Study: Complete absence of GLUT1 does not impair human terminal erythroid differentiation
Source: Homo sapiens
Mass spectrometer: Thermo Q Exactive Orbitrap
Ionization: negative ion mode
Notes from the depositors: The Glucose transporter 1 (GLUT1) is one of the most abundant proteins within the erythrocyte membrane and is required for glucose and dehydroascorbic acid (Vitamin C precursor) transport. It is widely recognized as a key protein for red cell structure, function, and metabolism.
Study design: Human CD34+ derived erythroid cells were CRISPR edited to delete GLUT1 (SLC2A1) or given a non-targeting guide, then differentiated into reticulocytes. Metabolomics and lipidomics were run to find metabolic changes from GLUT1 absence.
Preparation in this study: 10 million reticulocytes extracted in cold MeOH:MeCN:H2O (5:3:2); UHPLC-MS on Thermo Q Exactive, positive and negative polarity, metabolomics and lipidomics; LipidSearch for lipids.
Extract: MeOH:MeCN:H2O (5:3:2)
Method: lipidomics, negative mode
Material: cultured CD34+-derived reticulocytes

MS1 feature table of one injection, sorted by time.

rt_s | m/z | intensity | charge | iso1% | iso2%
277 | 362.0450 | 2.3e4 | - | - | -
277 | 340.2035 | 2.1e4 | - | - | -
277 | 459.2245 | 1.9e4 | - | - | -
277 | 431.1934 | 1.8e4 | - | - | -
277 | 299.2232 | 1.8e4 | - | - | -
277 | 311.2231 | 1.7e4 | - | - | -
277 | 289.9919 | 1.6e4 | - | - | -
277 | 355.2129 | 1.5e4 | - | - | -
277 | 345.1560 | 3.4e4 | - | - | -
277 | 381.3380 | 2.3e4 | - | - | -
277 | 158.9382 | 1.7e4 | - | - | -
277 | 433.2083 | 1.4e4 | - | - | -
277 | 245.9836 | 1.9e4 | - | - | -
277 | 223.9844 | 1.8e4 | - | - | -
277 | 495.2161 | 1.6e4 | - | - | -
277 | 473.2394 | 1.5e4 | - | - | -
277 | 325.1664 | 1.5e4 | - | - | -
277 | 352.1238 | 1.4e4 | - | - | -
277 | 158.0813 | 1.4e4 | - | - | -
277 | 311.2595 | 1.4e4 | - | - | -
278 | 289.1295 | 2.7e4 | - | - | -
278 | 283.1556 | 2.3e4 | - | - | -
278 | 341.1613 | 1.7e4 | - | - | -
278 | 183.9302 | 1.4e4 | - | - | -
278 | 403.1980 | 2.5e4 | - | - | -
278 | 341.2334 | 2.1e4 | - | - | -
278 | 297.2800 | 2.0e4 | - | - | -
278 | 399.2030 | 1.7e4 | - | - | -
278 | 194.8771 | 1.7e4 | - | - | -
278 | 227.9729 | 1.6e4 | - | - | -
278 | 381.3743 | 1.5e4 | - | - | -
278 | 137.0709 | 1.4e4 | - | - | -
279 | 339.2003 | 8.8e4 | - | - | -
279 | 227.1077 | 4.9e4 | - | - | -
279 | 145.8642 | 3.1e4 | - | - | -
279 | 421.1873 | 2.0e4 | - | - | -
279 | 526.2532 | 1.1e5 | - | - | -
279 | 357.1924 | 3.5e4 | - | - | -
279 | 213.0766 | 3.0e4 | - | - | -
279 | 299.1867 | 2.9e4 | - | - | -
279 | 393.1478 | 2.5e4 | - | - | -
279 | 371.2078 | 2.5e4 | - | - | -
279 | 371.1717 | 2.4e4 | - | - | -
279 | 1099.2015 | 1.7e4 | - | - | -
279 | 306.1351 | 1.6e4 | - | - | -
279 | 353.2003 | 1.6e4 | - | - | -
279 | 167.0818 | 1.4e4 | - | - | -
280 | 285.2074 | 3.1e4 | - | - | -
280 | 701.3340 | 3.0e4 | - | - | -
280 | 313.1299 | 2.2e4 | - | - | -
280 | 308.0070 | 2.2e4 | - | - | -
280 | 355.2860 | 2.0e4 | - | - | -
280 | 154.0864 | 1.8e4 | - | - | -
280 | 478.2167 | 1.8e4 | - | - | -
280 | 347.1715 | 1.8e4 | - | - | -
280 | 255.1241 | 3.0e4 | - | - | -
280 | 301.1662 | 2.5e4 | - | - | -
280 | 465.1268 | 2.4e4 | - | - | -
280 | 317.1245 | 2.0e4 | - | - | -
280 | 299.1139 | 2.0e4 | - | - | -
280 | 229.0716 | 1.9e4 | - | - | -
280 | 375.2020 | 1.8e4 | - | - | -
280 | 361.1873 | 1.4e4 | - | - | -
280 | 454.1724 | 2.6e4 | - | - | -
280 | 761.5575 | 1.8e4 | - | - | -
280 | 241.9730 | 1.8e4 | - | - | -
281 | 719.3446 | 2.7e4 | - | - | -
281 | 186.1129 | 1.6e4 | - | - | -
281 | 221.9709 | 2.7e4 | - | - | -
281 | 310.0038 | 2.1e4 | - | - | -
281 | 401.0732 | 1.6e4 | - | - | -
281 | 209.9583 | 1.5e4 | - | - | -
282 | 347.0354 | 2.2e4 | - | - | -
282 | 285.1711 | 2.0e4 | - | - | -
282 | 337.0230 | 1.9e4 | - | - | -
282 | 1160.1687 | 1.8e4 | - | - | -
282 | 299.2232 | 1.7e4 | - | - | -
282 | 357.2285 | 1.6e4 | - | - | -
282 | 257.9474 | 3.8e4 | - | - | -
282 | 280.0244 | 3.5e4 | - | - | -
282 | 201.0764 | 3.4e4 | - | - | -
282 | 146.8657 | 2.5e4 | - | - | -
282 | 341.1737 | 1.6e4 | - | - | -
282 | 303.1089 | 1.5e4 | - | - | -
282 | 303.1452 | 1.3e4 | - | - | -
283 | 198.9072 | 1.9e5 | - | - | -
283 | 171.8879 | 9.5e4 | - | - | -
283 | 200.9042 | 5.9e4 | - | - | -
283 | 157.9073 | 3.4e4 | - | - | -
283 | 374.0545 | 3.3e4 | - | - | -
283 | 247.8200 | 1.8e4 | - | - | -
283 | 404.1049 | 1.6e4 | - | - | -
283 | 182.9294 | 1.9e5 | 1 | 11 | 44
283 | 242.9665 | 1.6e5 | 1 | 15 | 73
283 | 211.9289 | 1.2e5 | - | - | -
283 | 193.8535 | 9.6e4 | - | - | -
283 | 144.8653 | 7.6e4 | - | - | -
283 | 143.8675 | 7.2e4 | - | - | -
283 | 187.8841 | 4.3e4 | - | - | -
283 | 155.9102 | 4.2e4 | - | - | -
283 | 213.9055 | 3.8e4 | - | - | -
283 | 218.9218 | 3.8e4 | - | - | -
283 | 145.8645 | 3.7e4 | - | - | -
283 | 377.0862 | 2.7e4 | - | - | -
283 | 195.8506 | 2.4e4 | - | - | -
283 | 215.9016 | 2.1e4 | - | - | -
283 | 249.8169 | 2.1e4 | - | - | -
283 | 220.9203 | 1.8e4 | - | - | -
283 | 127.8724 | 1.4e4 | - | - | -
283 | 220.8727 | 7.3e4 | - | - | -
283 | 195.9327 | 6.9e4 | - | - | -
283 | 213.9259 | 4.8e4 | - | - | -
283 | 222.9518 | 4.3e4 | - | - | -
283 | 197.9059 | 3.5e4 | - | - | -
283 | 214.9034 | 3.1e4 | - | - | -
283 | 179.9548 | 2.9e4 | - | - | -
283 | 188.8831 | 2.7e4 | - | - | -
283 | 249.8921 | 2.5e4 | - | - | -
283 | 169.8335 | 2.3e4 | - | - | -
284 | 192.9581 | 1.7e5 | - | - | -
284 | 190.8587 | 1.6e5 | - | - | -
284 | 174.8281 | 1.2e5 | - | - | -
284 | 219.9773 | 1.1e5 | - | - | -
284 | 192.8558 | 9.6e4 | - | - | -
284 | 212.9271 | 7.6e4 | - | - | -
284 | 176.9802 | 6.5e4 | - | - | -
284 | 237.9502 | 5.4e4 | - | - | -
284 | 204.9242 | 5.2e4 | - | - | -
284 | 194.9551 | 5.2e4 | - | - | -
284 | 176.8255 | 5.0e4 | - | - | -
284 | 146.8624 | 4.9e4 | - | - | -
284 | 217.8779 | 4.8e4 | - | - | -
284 | 231.9434 | 4.5e4 | - | - | -
284 | 199.8492 | 4.3e4 | - | - | -
284 | 220.9957 | 4.1e4 | - | - | -
284 | 186.8863 | 3.9e4 | - | - | -
284 | 132.8667 | 3.6e4 | - | - | -
284 | 134.8638 | 3.4e4 | - | - | -
284 | 320.8420 | 3.2e4 | - | - | -
284 | 178.9777 | 2.9e4 | - | - | -
284 | 179.9020 | 2.9e4 | - | - | -
284 | 202.9870 | 2.9e4 | - | - | -
284 | 337.2368 | 2.8e4 | - | - | -
284 | 262.8835 | 2.6e4 | - | - | -
284 | 197.9297 | 2.4e4 | - | - | -
284 | 219.8753 | 2.2e4 | - | - | -
284 | 206.9214 | 2.1e4 | - | - | -
284 | 299.0443 | 2.1e4 | - | - | -
284 | 274.9622 | 2.1e4 | - | - | -
284 | 211.9190 | 2.1e4 | - | - | -
284 | 392.9655 | 2.0e4 | - | - | -
284 | 289.9029 | 1.8e4 | - | - | -
284 | 194.8529 | 1.7e4 | - | - | -
284 | 359.0151 | 1.6e4 | - | - | -
284 | 210.9310 | 1.5e5 | - | - | -
284 | 299.0065 | 1.1e5 | - | - | -
284 | 197.8517 | 9.5e4 | - | - | -
284 | 202.0259 | 8.7e4 | - | - | -
284 | 238.9688 | 8.3e4 | - | - | -
284 | 195.8547 | 8.1e4 | - | - | -
284 | 283.0289 | 6.7e4 | - | - | -
284 | 236.9920 | 5.7e4 | - | - | -
284 | 341.1093 | 5.2e4 | - | - | -
284 | 244.8969 | 4.3e4 | - | - | -
284 | 271.9410 | 3.6e4 | - | - | -
284 | 434.2188 | 3.6e4 | - | - | -
284 | 203.9996 | 3.5e4 | - | - | -
284 | 177.9049 | 3.1e4 | - | - | -
284 | 190.9854 | 3.0e4 | - | - | -
284 | 295.8202 | 2.8e4 | - | - | -
284 | 214.9237 | 2.8e4 | - | - | -
284 | 322.8392 | 2.6e4 | - | - | -
284 | 293.8233 | 2.2e4 | - | - | -
284 | 365.0320 | 2.2e4 | - | - | -
284 | 293.9328 | 2.1e4 | - | - | -
284 | 201.8475 | 2.0e4 | - | - | -
284 | 148.9692 | 1.8e4 | - | - | -
284 | 301.9812 | 1.6e4 | - | - | -
284 | 157.0348 | 1.4e4 | - | - | -
285 | 317.9765 | 5.0e4 | - | - | -
285 | 381.0097 | 4.8e4 | - | - | -
285 | 318.9741 | 3.7e4 | - | - | -
285 | 182.9207 | 3.1e4 | - | - | -
285 | 399.9798 | 2.5e4 | - | - | -
285 | 463.0131 | 2.1e4 | - | - | -
285 | 356.9654 | 1.6e4 | - | - | -
285 | 223.0199 | 1.9e5 | - | - | -
285 | 143.9904 | 1.7e5 | - | - | -
285 | 387.0267 | 1.4e5 | - | - | -
285 | 316.9792 | 1.0e5 | - | - | -
285 | 398.9822 | 7.1e4 | - | - | -
285 | 362.9823 | 5.1e4 | - | - | -
285 | 168.0019 | 4.9e4 | - | - | -
285 | 280.9787 | 4.8e4 | - | - | -
285 | 185.9106 | 4.7e4 | - | - | -
285 | 469.0297 | 4.1e4 | - | - | -
285 | 480.9857 | 3.8e4 | - | - | -
285 | 225.9943 | 3.3e4 | - | - | -
285 | 390.0013 | 3.3e4 | - | - | -
285 | 198.9751 | 2.5e4 | - | - | -
285 | 400.9771 | 2.5e4 | - | - | -
285 | 307.9980 | 2.3e4 | - | - | -
285 | 320.9717 | 2.3e4 | - | - | -
285 | 240.9784 | 2.3e4 | - | - | -
285 | 144.0268 | 2.2e4 | - | - | -
285 | 244.9528 | 2.0e4 | - | - | -
285 | 320.9976 | 1.9e4 | - | - | -
285 | 444.9855 | 1.9e4 | - | - | -
285 | 127.0001 | 1.6e4 | - | - | -
285 | 227.9897 | 1.3e4 | - | - | -
285 | 551.0326 | 1.2e4 | - | - | -
286 | 282.9485 | 6.3e4 | - | - | -
286 | 181.9370 | 5.0e4 | - | - | -
286 | 305.0598 | 3.9e4 | - | - | -
286 | 288.8978 | 3.2e4 | - | - | -
286 | 154.9465 | 3.1e4 | - | - | -
286 | 345.0159 | 3.1e4 | - | - | -
286 | 285.9230 | 2.8e4 | - | - | -
286 | 172.9572 | 2.6e4 | - | - | -
286 | 460.2451 | 2.2e4 | - | - | -
286 | 181.0089 | 2.1e4 | - | - | -
286 | 263.0128 | 2.1e4 | - | - | -
286 | 171.0266 | 2.1e4 | - | - | -
286 | 239.9456 | 2.0e4 | - | - | -
286 | 174.9536 | 1.9e4 | - | - | -
286 | 196.9938 | 1.9e4 | - | - | -
286 | 511.0177 | 1.7e4 | - | - | -
286 | 472.0042 | 1.5e4 | - | - | -
286 | 347.9903 | 1.2e4 | - | - | -
286 | 180.9229 | 4.9e4 | - | - | -
286 | 840.5769 | 4.5e4 | 1 | 43 | -
286 | 176.9486 | 3.9e4 | - | - | -
286 | 236.9160 | 3.6e4 | - | - | -
286 | 818.5930 | 3.0e4 | - | - | -
286 | 156.9420 | 2.4e4 | - | - | -
286 | 738.5093 | 1.9e4 | - | - | -
286 | 183.0041 | 3.0e4 | - | - | -
286 | 761.5824 | 1.8e4 | - | - | -
286 | 178.9442 | 1.6e4 | - | - | -
286 | 161.0994 | 1.6e4 | - | - | -
286 | 387.9567 | 1.0e4 | - | - | -
287 | 199.8966 | 6.7e4 | - | - | -
287 | 226.9943 | 5.3e4 | - | - | -
287 | 354.8522 | 3.4e4 | - | - | -
287 | 202.8900 | 1.9e4 | - | - | -
287 | 272.8836 | 1.8e4 | - | - | -
287 | 142.9431 | 1.6e4 | - | - | -
287 | 275.8789 | 1.4e4 | - | - | -
287 | 253.1446 | 1.1e4 | - | - | -
287 | 261.0983 | 1.0e4 | - | - | -
287 | 196.9011 | 1.5e5 | - | - | -
287 | 274.8796 | 8.2e4 | - | - | -
287 | 201.8923 | 6.8e4 | - | - | -
287 | 197.9010 | 2.1e4 | - | - | -
287 | 1387.1883 | 1.6e4 | - | - | -
287 | 926.4704 | 1.2e4 | - | - | -
287 | 392.2576 | 1.1e4 | - | - | -
287 | 137.0233 | 1.0e4 | - | - | -
287 | 818.1585 | 1.0e4 | - | - | -
287 | 242.0054 | 9.7e3 | - | - | -
287 | 232.0907 | 9.4e3 | - | - | -
288 | 277.8745 | 1.1e5 | - | - | -
288 | 278.8713 | 6.0e4 | - | - | -
288 | 482.2548 | 4.6e4 | 2 | 51 | -
288 | 145.0496 | 3.0e4 | - | - | -
288 | 406.2730 | 2.7e4 | - | - | -
288 | 217.9008 | 1.8e4 | - | - | -
288 | 352.8562 | 1.7e4 | - | - | -
288 | 766.5401 | 1.4e4 | - | - | -
288 | 350.2102 | 1.3e4 | - | - | -
288 | 816.5772 | 1.2e4 | - | - | -
288 | 334.8460 | 1.1e4 | - | - | -
288 | 269.1761 | 1.1e4 | - | - | -
288 | 222.8405 | 1.0e4 | - | - | -
288 | 864.5761 | 9.6e3 | - | - | -
288 | 376.2261 | 1.6e5 | 1 | 21 | -
288 | 380.2576 | 1.0e5 | 1 | 23 | -
288 | 263.0717 | 2.8e4 | - | - | -
288 | 221.0609 | 2.6e4 | - | - | -
288 | 410.9876 | 2.4e4 | - | - | -
288 | 131.0337 | 2.3e4 | - | - | -
288 | 189.0763 | 1.3e4 | - | - | -
288 | 950.1671 | 1.2e4 | - | - | -
288 | 182.9496 | 1.2e4 | - | - | -
288 | 215.0558 | 9.7e3 | - | - | -
288 | 229.1807 | 8.5e3 | - | - | -
289 | 221.0244 | 1.3e5 | - | - | -
289 | 231.0872 | 7.2e4 | - | - | -
289 | 836.5455 | 3.4e4 | 1 | 56 | -
289 | 838.5608 | 3.1e4 | 1 | 55 | -
289 | 834.5297 | 2.3e4 | 1 | 59 | -
289 | 263.0354 | 2.3e4 | - | - | -
289 | 247.0824 | 1.9e4 | - | - | -
289 | 860.5459 | 1.7e4 | 1 | 55 | -
289 | 411.0242 | 1.7e4 | - | - | -
289 | 203.0555 | 1.5e4 | - | - | -
289 | 1069.5727 | 1.3e4 | - | - | -
289 | 279.8712 | 1.2e4 | - | - | -
289 | 164.8882 | 1.2e4 | - | - | -
289 | 331.9955 | 1.1e4 | - | - | -
289 | 727.1083 | 1.0e4 | - | - | -
289 | 225.1242 | 9.9e3 | - | - | -
289 | 192.9109 | 9.5e3 | - | - | -
289 | 205.1593 | 9.1e3 | - | - | -
289 | 832.5123 | 1.9e4 | - | - | -
289 | 877.1462 | 1.2e4 | - | - | -
289 | 217.0713 | 1.1e4 | - | - | -
289 | 283.2581 | 1.1e4 | - | - | -
289 | 413.9621 | 9.2e3 | - | - | -
289 | 275.1139 | 9.0e3 | - | - | -
289 | 143.0339 | 7.7e3 | - | - | -
289 | 246.9811 | 3.8e4 | - | - | -
289 | 179.0134 | 3.7e4 | - | - | -
289 | 328.9845 | 3.4e4 | - | - | -
289 | 808.5145 | 2.0e4 | - | - | -
289 | 340.9407 | 1.9e4 | - | - | -
289 | 329.0209 | 1.8e4 | - | - | -
289 | 1222.6569 | 1.3e4 | - | - | -
289 | 434.9488 | 1.1e4 | - | - | -
289 | 144.0444 | 1.0e4 | - | - | -
289 | 819.1575 | 9.4e3 | - | - | -
289 | 1222.2255 | 8.6e3 | - | - | -
290 | 331.9591 | 2.1e4 | - | - | -
290 | 1069.4477 | 1.5e4 | - | - | -
290 | 270.9428 | 1.0e4 | - | - | -
290 | 862.5598 | 9.5e3 | - | - | -
290 | 247.0175 | 2.2e4 | - | - | -
290 | 352.9458 | 1.6e4 | - | - | -
290 | 141.0210 | 1.2e4 | - | - | -
290 | 239.1651 | 1.0e4 | - | - | -
290 | 140.0818 | 1.0e4 | - | - | -
290 | 355.9204 | 9.9e3 | - | - | -
290 | 311.2231 | 8.2e3 | - | - | -
290 | 162.9390 | 8.2e3 | - | - | -
290 | 209.1543 | 8.0e3 | - | - | -
291 | 249.9557 | 1.1e4 | - | - | -
291 | 311.2958 | 9.4e3 | - | - | -
291 | 297.2800 | 8.9e3 | - | - | -
292 | 286.9740 | 1.3e4 | - | - | -
292 | 289.9486 | 1.1e4 | - | - | -
292 | 202.0716 | 8.3e3 | - | - | -
292 | 172.0607 | 8.0e3 | - | - | -
292 | 166.0218 | 7.2e3 | - | - | -
292 | 243.1965 | 8.2e3 | - | - | -
292 | 255.2467 | 1.1e4 | - | - | -
292 | 141.0215 | 9.4e3 | - | - | -
293 | 561.9082 | 8.0e3 | - | - | -
293 | 285.9325 | 9.1e3 | - | - | -
293 | 204.9702 | 8.6e3 | - | - | -
293 | 1029.1546 | 9.8e3 | - | - | -
293 | 279.1876 | 8.2e3 | - | - | -
293 | 210.1132 | 7.1e3 | - | - | -
294 | 209.0815 | 7.8e3 | - | - | -
294 | 253.1809 | 7.5e3 | - | - | -
294 | 879.1268 | 7.4e3 | - | - | -
295 | 283.0289 | 8.7e3 | - | - | -
295 | 192.9108 | 8.3e3 | - | - | -
295 | 1379.9893 | 6.2e3 | - | - | -
295 | 220.1465 | 8.9e3 | - | - | -
295 | 327.2545 | 6.1e3 | - | - | -
296 | 727.1085 | 7.9e3 | - | - | -
296 | 194.0817 | 7.8e3 | - | - | -
296 | 180.0659 | 6.6e3 | - | - | -
296 | 746.1383 | 9.6e3 | - | - | -
296 | 182.1179 | 8.7e3 | - | - | -
296 | 208.0974 | 7.3e3 | - | - | -
297 | 367.2127 | 7.0e3 | - | - | -
297 | 140.0342 | 7.6e3 | - | - | -
